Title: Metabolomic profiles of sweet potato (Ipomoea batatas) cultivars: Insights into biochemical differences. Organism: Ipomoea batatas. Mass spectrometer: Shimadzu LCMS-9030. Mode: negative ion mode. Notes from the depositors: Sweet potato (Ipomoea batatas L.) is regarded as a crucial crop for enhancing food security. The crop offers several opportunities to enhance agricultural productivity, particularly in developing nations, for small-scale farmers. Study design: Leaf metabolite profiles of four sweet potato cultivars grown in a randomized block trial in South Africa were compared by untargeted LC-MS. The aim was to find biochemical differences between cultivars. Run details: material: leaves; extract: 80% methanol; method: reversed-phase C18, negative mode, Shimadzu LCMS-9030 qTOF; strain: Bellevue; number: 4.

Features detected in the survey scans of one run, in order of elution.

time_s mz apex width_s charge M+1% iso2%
214 838.1962 1.2e3 6 - - -
214 839.2120 9.8e2 2 - - -
214 353.5857 9.2e2 2 - - -
214 353.5384 8.6e2 3 - - -
214 575.1208 3.3e3 5 1 38 -
214 383.0450 2.1e3 5 - - -
214 599.2024 1.2e3 5 - - -
214 714.1751 9.6e2 4 - - -
214 817.1818 9.1e2 4 - - -
214 737.0722 9.7e2 5 - - -
214 404.1502 1.8e3 5 - - -
214 815.1710 1.5e3 6 1 50 -
214 737.1428 1.4e3 5 - - -
214 510.1351 1.2e3 3 - - -
215 839.2015 1.6e3 2 - - -
215 723.1720 8.6e2 2 - - -
215 837.1947 2.2e3 4 - - -
215 437.1466 1.0e3 5 - - -
215 585.1417 9.0e2 4 - - -
215 869.3897 8.9e2 2 - - -
215 509.1311 3.4e3 5 - - -
215 787.1940 1.7e3 11 - - -
215 547.1470 1.7e3 4 - - -
215 767.1915 9.0e2 2 - - -
215 385.1517 8.7e2 3 - - -
215 443.1570 1.5e3 5 - - -
215 553.0977 1.1e3 5 - - -
215 895.2000 9.7e2 4 - - -
215 397.1147 2.0e3 4 - - -
215 713.1723 1.7e3 7 - - -
215 518.1604 1.6e3 3 - - -
215 477.1053 1.4e3 4 - - -
215 448.1547 9.0e2 4 - - -
216 891.2008 3.1e3 6 1 55 -
216 439.1255 8.8e2 2 - - -
216 887.2241 2.6e3 7 - - -
216 445.0963 1.2e3 6 - - -
216 423.0746 1.8e3 5 - - -
216 563.1615 1.6e3 5 - - -
216 855.2116 1.6e3 5 - - -
216 465.1051 1.3e3 4 - - -
216 905.2379 1.2e3 4 - - -
216 629.0707 1.2e3 3 - - -
216 499.1467 1.1e3 5 - - -
216 391.1406 9.8e2 5 - - -
216 733.1730 9.8e2 1 - - -
216 545.1515 8.6e2 4 - - -
216 700.1660 8.2e2 2 - - -
216 553.1333 1.3e3 4 - - -
216 409.0612 1.1e3 4 - - -
216 893.2069 9.6e2 4 - - -
216 425.1664 9.4e2 4 - - -
217 353.2047 3.4e3 2 - - -
217 433.2087 1.7e3 4 - - -
217 789.1923 1.2e3 9 - - -
217 493.1355 1.1e3 4 - - -
217 191.0187 1.9e3 6 - - -
217 693.1711 1.7e3 6 - - -
217 381.0831 1.2e3 4 - - -
217 463.0902 8.1e2 9 - - -
217 295.0825 1.9e3 4 - - -
217 555.1174 1.6e3 6 - - -
217 888.2278 1.2e3 7 - - -
217 924.2509 1.2e3 5 - - -
217 767.1835 9.6e2 1 - - -
217 469.1741 8.3e2 2 - - -
217 769.2040 2.4e3 5 - - -
217 570.1309 1.5e3 5 - - -
217 950.2335 1.0e3 2 - - -
217 438.1423 9.8e2 3 - - -
217 442.1029 9.0e2 9 - - -
217 643.1338 8.3e2 2 - - -
217 865.2181 8.3e2 1 - - -
217 383.0990 2.8e3 4 1 22 -
217 937.2594 1.7e3 5 1 50 -
217 609.1471 1.7e3 5 1 49 -
217 401.1451 1.5e3 5 - - -
217 666.1760 1.3e3 4 - - -
217 636.1389 1.2e3 1 - - -
218 926.2315 3.0e3 4 1 73 -
218 273.0076 2.4e3 5 - - -
218 433.0982 1.8e3 6 2 44 -
218 569.1228 1.2e3 8 - - -
218 773.1892 9.2e2 2 - - -
218 739.6840 9.1e2 6 - - -
218 767.1965 8.1e2 2 - - -
218 399.1303 2.6e3 4 1 22 -
218 977.2284 1.3e3 3 - - -
218 462.1099 1.2e3 3 - - -
218 667.1750 1.1e3 3 - - -
218 195.0297 9.0e2 4 - - -
218 437.1177 8.6e2 5 - - -
218 547.1107 8.4e2 6 - - -
218 692.1687 2.6e3 6 2 73 -
218 923.2486 2.4e3 4 - - -
218 623.1630 1.7e3 6 - - -
218 629.0666 1.0e3 4 - - -
218 939.2371 9.5e2 3 - - -
218 770.2077 9.4e2 3 - - -
218 353.2016 2.1e3 2 - - -
218 435.1073 2.1e3 6 - - -
218 836.1937 1.0e3 3 - - -
218 928.2251 8.4e2 4 - - -
218 917.2380 2.2e3 4 1 55 -
218 427.1250 1.7e3 4 - - -
218 452.1079 1.4e3 3 - - -
218 907.2156 1.4e3 4 1 67 -
218 469.1632 1.2e3 2 - - -
219 483.6175 2.2e3 3 2 46 -
219 691.1558 1.7e3 4 2 47 -
219 351.1294 1.6e3 3 - - -
219 491.1198 1.3e3 4 - - -
219 741.1832 1.1e3 3 - - -
219 732.1762 1.1e3 9 - - -
219 788.1971 9.8e2 7 - - -
219 395.1928 2.6e3 5 1 30 -
219 474.1139 1.2e3 2 - - -
219 781.1989 1.2e3 3 - - -
219 455.0979 1.1e3 4 - - -
219 653.1724 1.1e3 3 - - -
219 703.1577 8.3e2 5 - - -
219 451.1044 3.4e3 3 - - -
219 167.0347 1.4e3 3 - - -
219 817.1784 9.3e2 2 - - -
219 563.0906 9.3e2 4 - - -
219 389.1744 9.2e2 5 - - -
219 899.2266 1.2e3 6 - - -
219 829.1860 1.2e3 4 1 71 -
219 883.1919 8.6e2 2 - - -
219 689.1416 8.5e2 4 - - -
220 869.3688 1.4e3 2 - - -
220 307.0784 1.1e3 2 - - -
220 495.1160 1.0e3 6 - - -
220 548.1484 9.2e2 2 - - -
220 501.1149 8.8e2 2 - - -
220 901.2379 8.4e2 6 - - -
220 597.1856 8.1e2 5 - - -
220 524.1259 1.4e3 4 2 47 -
220 543.0463 1.2e3 5 1 37 -
220 555.1225 1.0e3 2 - - -
220 319.1397 8.7e2 2 - - -
220 724.1763 8.4e2 2 - - -
220 507.1155 3.4e3 4 1 30 -
220 482.1253 2.1e3 5 2 43 -
220 473.1304 2.0e3 4 - - -
220 839.1902 1.7e3 3 1 32 -
220 523.1191 9.8e2 9 2 56 -
220 865.1986 8.3e2 6 - - -
220 911.1912 2.9e3 3 1 58 -
220 863.1862 8.8e2 5 - - -
220 818.1747 8.6e2 4 - - -
220 835.2091 8.2e2 2 - - -
220 657.1839 1.0e3 2 - - -
221 307.0837 1.4e3 3 - - -
221 577.1335 1.2e3 6 - - -
221 206.0824 9.0e2 5 - - -
221 626.0052 8.8e2 1 - - -
221 553.0981 1.5e3 4 - - -
221 521.1317 1.2e3 5 - - -
221 807.1797 1.1e3 3 - - -
221 365.1826 9.2e2 4 - - -
221 625.2914 2.9e3 1 - - -
221 857.2028 1.8e3 4 1 47 -
221 761.1976 1.2e3 5 1 58 -
221 625.8398 1.1e3 3 - - -
221 247.0828 9.8e2 3 - - -
221 819.1797 9.0e2 5 - - -
221 835.2145 8.9e2 4 - - -
221 735.2163 1.8e3 3 1 41 -
221 625.7287 1.4e3 4 - - -
221 625.3659 1.3e3 1 - - -
221 491.1788 1.1e3 4 - - -
221 369.0831 2.0e3 4 - - -
221 365.0522 1.3e3 4 - - -
221 421.1656 1.2e3 5 - - -
222 997.2512 1.1e3 4 - - -
222 980.2457 2.7e3 4 - - -
222 625.7776 2.1e3 2 - - -
222 407.1101 1.5e3 6 - - -
222 625.6659 1.0e3 2 - - -
222 929.2416 3.3e3 4 1 46 38
222 625.9688 2.3e3 4 1 63 39
222 876.2280 1.7e3 4 1 55 -
222 707.1258 1.2e3 5 - - -
222 625.9482 2.4e3 2 - - -
222 625.4028 2.1e3 2 - - -
222 895.2138 1.2e3 4 - - -
223 385.1146 3.1e3 5 1 26 -
223 723.1163 2.9e3 5 1 32 -
223 627.0708 1.7e3 1 1 38 -
223 627.2737 1.7e3 4 1 31 -
223 626.8991 1.2e3 3 - - -
223 625.4388 1.2e3 4 - - -
223 664.1232 1.0e3 5 - - -
223 203.0926 2.7e3 5 - - -
223 626.2569 1.7e3 2 2 90 -
223 626.0889 1.6e3 2 - - -
223 625.4688 1.4e3 1 - - -
223 626.6325 1.2e3 4 - - -
223 625.5120 1.2e3 2 - - -
